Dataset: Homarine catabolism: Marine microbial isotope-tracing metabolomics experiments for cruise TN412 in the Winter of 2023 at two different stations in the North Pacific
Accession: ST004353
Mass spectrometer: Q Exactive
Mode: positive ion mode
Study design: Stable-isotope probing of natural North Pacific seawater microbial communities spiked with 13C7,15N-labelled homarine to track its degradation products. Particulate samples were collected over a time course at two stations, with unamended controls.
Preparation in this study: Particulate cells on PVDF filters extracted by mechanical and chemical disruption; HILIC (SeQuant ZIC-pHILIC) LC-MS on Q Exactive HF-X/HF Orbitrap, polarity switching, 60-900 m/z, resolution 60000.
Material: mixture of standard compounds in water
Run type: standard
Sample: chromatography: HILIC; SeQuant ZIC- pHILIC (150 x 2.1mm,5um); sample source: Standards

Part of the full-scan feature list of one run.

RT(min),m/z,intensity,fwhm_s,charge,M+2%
0.04,212.074,8.2e5,7,-,-
0.04,109.102,5.0e5,6,1,-
0.04,101.097,4.4e5,4,-,-
0.04,127.112,2.9e5,6,-,-
0.04,129.091,2.5e5,6,-,-
0.06,61.029,1.7e6,5,1,-
0.06,91.055,1.6e6,5,1,-
0.06,95.050,1.5e6,7,1,-
0.06,73.065,1.2e6,5,-,-
0.06,101.060,1.1e6,6,1,-
0.06,71.050,1.1e6,5,-,-
0.06,87.045,9.9e5,6,1,-
0.06,77.039,9.6e5,7,1,-
0.06,99.081,7.5e5,5,1,-
0.06,75.045,6.0e5,5,-,-
0.06,107.050,5.7e5,5,-,-
0.06,97.029,5.6e5,5,-,-
0.06,257.248,5.0e5,5,1,-
0.06,371.101,5.0e5,5,1,19
0.06,115.076,4.8e5,6,-,-
0.06,81.071,4.6e5,6,1,-
0.06,89.060,4.6e5,5,-,-
0.06,87.081,4.5e5,5,-,-
0.06,83.086,4.4e5,5,-,-
0.06,223.064,4.3e5,5,-,-
0.06,69.071,4.3e5,5,-,-
0.06,85.065,4.1e5,6,-,-
0.06,105.045,4.0e5,5,1,-
0.06,95.086,3.5e5,6,-,-
0.06,121.065,3.4e5,5,-,-
0.06,83.050,2.8e5,6,-,-
0.06,109.029,2.7e5,5,-,-
0.06,143.107,2.6e5,7,-,-
0.06,139.112,2.6e5,6,-,-
0.06,136.022,2.5e5,8,-,-
0.06,85.029,2.4e5,5,-,-
0.06,285.279,2.4e5,5,1,-
0.06,73.029,2.3e5,5,-,-
0.07,214.090,8.5e7,7,1,5
0.07,158.027,9.2e6,7,1,4
0.07,141.001,2.8e6,7,1,5
0.07,93.022,4.2e5,6,-,-
0.07,219.047,4.0e5,7,1,-
0.07,97.065,3.4e5,6,-,-
0.09,99.056,3.9e5,5,-,-
0.09,84.045,2.7e5,5,-,-
0.10,231.116,5.6e6,5,1,4
0.10,74.061,1.6e6,4,1,-
0.10,102.092,1.2e6,54,-,-
0.10,60.045,9.4e5,4,-,-
0.10,102.055,8.5e5,4,-,-
0.10,124.087,7.0e5,19,-,-
0.10,86.061,3.5e5,7,-,-
0.10,101.071,2.4e5,4,-,-
0.12,111.092,6.0e6,4,1,-
0.12,88.076,4.3e6,5,1,-
0.12,113.108,3.0e6,4,-,-
0.12,139.123,1.6e6,4,1,-
0.12,96.081,9.1e5,4,-,-
0.12,100.113,8.9e5,4,-,-
0.12,90.092,7.7e5,5,-,-
0.12,114.092,7.1e5,23,-,-
0.12,112.076,6.4e5,4,-,-
0.12,87.092,6.1e5,4,-,-
0.12,130.086,6.0e5,3,-,-
0.12,70.066,5.6e5,9,-,-
0.12,116.107,5.3e5,4,-,-
0.12,164.921,4.1e5,3,-,-
0.12,236.072,3.7e5,5,-,-
0.12,97.077,3.7e5,4,-,-
0.12,100.076,3.4e5,62,-,-
0.12,61.040,3.0e5,6,-,-
0.12,172.097,3.0e5,3,-,-
0.12,85.077,2.9e5,5,-,-
0.12,125.108,2.8e5,6,-,-
0.12,132.102,2.6e5,4,-,-
0.13,128.954,5.6e7,12,1,-
0.13,234.918,9.0e6,10,-,-
0.13,74.097,8.7e6,27,1,-
0.13,274.910,4.8e6,10,1,1
0.13,115.123,2.6e6,5,-,-
0.13,340.882,1.8e6,10,1,-
0.13,72.081,1.6e6,10,1,-
0.13,318.900,1.2e6,9,-,-
0.13,383.400,8.2e5,6,1,-
0.13,102.128,8.1e5,6,-,-
0.13,380.875,7.2e5,11,-,-
0.13,402.883,6.7e5,10,-,-
0.13,526.884,5.7e5,11,1,-
0.13,464.883,5.3e5,7,-,-
0.13,446.846,5.2e5,10,-,-
0.13,98.097,4.5e5,7,-,-
0.13,632.848,3.8e5,8,-,-
0.13,324.077,3.7e5,25,-,-
0.13,424.864,3.4e5,10,-,-
0.13,174.113,3.1e5,4,-,-
0.13,570.847,2.7e5,9,-,-
0.15,367.094,4.5e5,11,-,-
0.15,309.041,3.8e5,20,-,-
0.15,716.831,2.3e5,9,-,-
0.18,339.264,5.0e5,67,-,-
0.21,64.017,4.4e5,40,-,-
0.23,428.276,2.4e5,70,-,-
0.24,284.197,6.2e5,80,-,-
0.51,296.046,4.7e6,96,1,-
0.51,83.061,8.8e5,88,-,-
0.51,341.104,7.1e5,95,-,-
0.55,96.089,3.5e5,28,-,-
0.73,104.071,3.3e5,43,-,-
0.86,72.081,3.8e5,29,1,-
0.99,269.035,5.6e5,95,-,-
1.02,96.089,4.2e5,51,1,-
1.09,114.092,4.0e5,49,-,-
1.22,540.375,1.2e6,8,1,5
1.33,114.092,4.2e5,9,-,-
1.42,85.029,2.4e5,5,-,-
1.47,432.118,1.2e6,10,1,11
1.47,437.074,3.5e5,10,1,12
1.47,91.055,2.7e5,8,-,-
1.48,460.149,8.5e5,9,1,12
1.48,292.175,3.1e5,11,-,-
1.53,115.076,3.3e6,16,1,-
1.53,234.134,2.5e6,15,1,1
1.53,145.086,1.3e6,13,1,-
1.53,262.165,1.1e6,15,1,-
1.53,248.113,2.4e5,10,-,-
1.55,101.060,3.9e6,11,1,-
1.55,220.118,2.1e6,8,1,-
1.55,248.149,7.2e5,8,-,-
1.55,203.092,5.8e5,9,1,-
1.55,104.071,5.0e5,47,-,-
1.55,380.264,4.8e5,11,1,-
1.55,264.181,4.1e5,9,1,-
1.56,352.233,2.3e6,11,1,-
1.56,380.228,3.4e5,10,1,-
1.56,396.259,2.3e5,12,-,-
1.58,251.185,3.0e5,11,-,-
1.59,207.159,1.7e6,9,1,-
1.59,224.186,1.1e6,9,1,-
1.59,221.185,6.0e5,10,1,-
1.59,190.107,3.1e5,11,-,-
1.59,173.081,2.5e5,10,-,-
1.59,252.217,2.4e5,8,-,-
1.61,130.086,8.2e5,13,1,-
1.62,250.165,2.2e5,8,1,-
1.64,218.102,8.0e5,8,-,-
1.64,84.045,5.0e5,12,-,-
1.64,225.196,4.1e5,18,1,-
1.64,246.134,2.5e5,7,-,-
1.64,366.213,2.2e5,13,1,-
1.65,260.165,1.3e7,23,1,1
1.65,204.087,7.2e6,7,1,1
1.65,232.118,1.9e6,8,1,-
1.65,163.133,4.7e5,16,-,-
1.65,113.110,2.4e5,92,-,-
1.65,102.055,2.2e5,11,-,-
1.67,217.107,9.7e5,26,1,-
1.67,116.071,5.6e5,14,1,-
1.67,336.165,3.9e5,10,1,-
1.68,308.207,2.6e6,8,1,-
1.68,364.197,1.5e6,9,1,3
1.68,280.176,4.6e5,8,1,-
1.70,159.102,1.5e6,10,1,-
1.74,102.092,4.4e5,19,-,-
1.74,188.092,3.1e5,5,-,-
1.77,223.125,1.4e6,15,1,-
1.77,217.078,4.4e5,12,1,-
1.77,88.076,3.8e5,22,-,-
1.77,113.110,2.6e5,12,-,-
1.80,260.150,2.2e6,9,1,-
1.82,137.164,1.1e7,7,1,-
1.82,294.191,5.6e6,7,1,2
1.82,133.139,3.1e6,7,1,1
1.82,87.045,2.2e6,28,1,-
1.82,350.181,1.4e6,8,1,-
1.82,131.070,1.0e6,17,1,-
1.82,133.086,9.2e5,16,1,-
1.82,138.167,7.6e5,7,-,-
1.82,134.145,6.5e5,7,1,-
1.82,266.160,5.4e5,8,1,-
1.82,271.115,4.8e5,7,1,-
1.82,119.071,3.1e5,6,-,-
1.82,132.132,2.9e5,7,-,-
1.82,136.157,2.4e5,7,-,-
1.83,145.086,1.9e6,7,1,-
1.83,322.150,4.5e5,8,1,-
1.83,255.084,4.4e5,7,1,-
1.85,278.160,3.5e6,7,1,2
1.85,250.129,1.4e6,7,1,-
1.85,233.102,1.2e6,7,1,-
1.86,305.049,5.6e5,8,1,12
1.86,147.065,3.7e5,6,-,-
1.86,129.055,2.6e5,7,-,-
1.88,327.031,4.5e5,9,1,-
1.88,101.024,3.2e5,7,-,-
1.88,328.125,2.5e5,9,1,-
1.91,264.181,2.6e5,5,-,-
1.93,320.170,2.9e6,9,1,2
1.93,292.139,2.3e6,9,1,2
1.93,275.113,4.2e5,7,1,-
